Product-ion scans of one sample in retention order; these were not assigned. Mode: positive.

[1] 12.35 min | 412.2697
376.318;100
377.318;22

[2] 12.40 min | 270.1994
126.091;11
140.107;20
167.120;10
168.102;56
169.103;7
207.149;19
224.135;7
225.159;100
226.143;15
226.162;15

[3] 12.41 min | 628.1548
167.052;13
223.064;54
225.043;20
285.007;32
299.061;65
301.060;13
355.068;100
356.065;25
359.032;21
371.102;16

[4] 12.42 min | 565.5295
253.101;7
281.292;22
282.278;100
283.281;11
299.300;12
309.324;16
310.308;91
311.311;39
327.334;20
563.463;6

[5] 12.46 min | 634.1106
223.063;51
224.064;46
225.055;43
287.007;40
300.067;49
301.061;70
356.071;64
357.068;100
358.070;87
359.065;43

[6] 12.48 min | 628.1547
167.056;16
223.062;66
225.043;43
285.009;47
299.062;68
355.069;100
356.070;26
357.066;21
359.028;25
371.101;18

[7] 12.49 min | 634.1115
224.067;43
226.044;69
227.036;41
286.013;35
299.059;54
301.062;43
357.071;100
358.071;62
360.019;35
374.095;36

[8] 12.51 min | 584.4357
117.117;16
133.088;29
177.111;19
207.099;21
281.295;33
282.280;100
283.283;30
299.304;34
376.220;14
537.543;18

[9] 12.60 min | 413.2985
137.060;70
138.061;100
157.084;70
178.083;69
214.144;69
255.112;71
311.300;75
322.309;70
336.132;71
410.301;84

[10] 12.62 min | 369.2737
107.085;71
114.093;83
123.040;82
123.082;100
179.060;100
180.056;71
195.114;87
237.112;85
295.141;96
367.205;88

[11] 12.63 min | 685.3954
109.095;68
123.082;63
155.138;61
163.069;62
225.043;100
329.030;58
496.279;87
609.392;97
682.269;66
683.515;66

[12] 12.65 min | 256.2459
97.052;25
102.091;55
123.078;26
148.116;24
150.067;24
158.140;27
189.055;31
210.113;39
212.125;100
213.129;26

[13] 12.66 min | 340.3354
107.086;58
138.097;48
179.055;39
221.107;40
247.178;38
293.187;100
294.163;44
294.188;44
295.183;52
296.229;65

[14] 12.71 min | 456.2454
121.104;42
172.036;52
177.170;33
181.087;31
201.015;37
209.071;34
218.049;100
237.108;69
267.120;44
269.153;42

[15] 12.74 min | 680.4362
439.203;22
495.265;100
496.268;26
551.327;97
552.333;35
607.393;80
608.391;29
663.453;52
664.461;18
677.425;7

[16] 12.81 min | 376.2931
121.061;18
136.072;17
147.114;17
165.096;15
217.154;12
227.181;100
243.106;13
269.230;28
299.971;16
317.211;15

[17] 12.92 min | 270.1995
126.087;7
140.106;31
167.117;30
168.100;67
179.114;11
207.148;25
224.127;10
225.159;100
226.143;30
226.161;24

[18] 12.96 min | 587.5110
123.042;63
181.083;34
193.086;31
211.095;38
237.107;46
311.147;28
313.271;45
413.266;100
417.263;59
585.521;60

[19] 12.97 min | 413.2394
171.007;6
189.016;52
301.142;100
302.146;17

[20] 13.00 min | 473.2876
113.057;6
249.069;22
305.126;37
306.132;6
347.174;8
361.191;100
362.201;17
413.270;13
417.248;13
471.335;14

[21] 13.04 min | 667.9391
97.064;45
117.091;100
165.161;41
175.137;60
232.123;38
233.178;43
311.297;35
333.204;34
341.156;34
409.260;38

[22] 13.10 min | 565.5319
209.030;6
225.164;6
281.298;11
282.277;100
283.281;23
299.303;14
308.297;7
310.310;54
311.311;19
327.331;17

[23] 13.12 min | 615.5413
115.077;59
237.105;47
332.222;34
369.155;28
503.302;48
517.277;51
559.516;100
560.530;42
586.390;28
613.568;51

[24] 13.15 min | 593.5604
103.122;8
123.041;8
145.095;9
235.099;8
309.327;21
310.311;100
311.313;39
327.335;13
328.337;9
547.267;10

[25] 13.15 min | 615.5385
137.097;26
180.075;20
337.108;19
353.155;21
356.146;21
417.309;17
473.390;19
533.333;17
559.514;100
613.439;21

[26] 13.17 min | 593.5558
115.073;6
162.102;5
269.100;5
282.274;6
309.325;21
310.310;100
311.312;24
323.143;7
327.336;21
545.288;5

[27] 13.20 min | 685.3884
131.009;68
138.912;61
198.860;93
245.173;65
268.725;69
335.116;63
355.071;70
511.148;69
683.283;66
683.556;100

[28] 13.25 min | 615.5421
122.981;29
161.095;34
165.127;45
191.070;32
225.040;50
259.202;31
559.428;27
559.525;100
560.511;31
613.425;34

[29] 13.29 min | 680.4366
439.203;22
495.268;88
496.273;16
551.328;100
552.334;42
553.333;13
607.393;86
608.395;29
663.451;38
664.462;20

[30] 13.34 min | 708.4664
439.199;14
495.266;90
496.261;25
551.326;100
552.326;33
607.388;75
608.393;41
663.451;69
664.456;39
665.458;14

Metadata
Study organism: Colostethus panamansis
Acquired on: maXis
This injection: setting: dorsal skin; medium: R2A broth; extract: ethyl acetate
Title: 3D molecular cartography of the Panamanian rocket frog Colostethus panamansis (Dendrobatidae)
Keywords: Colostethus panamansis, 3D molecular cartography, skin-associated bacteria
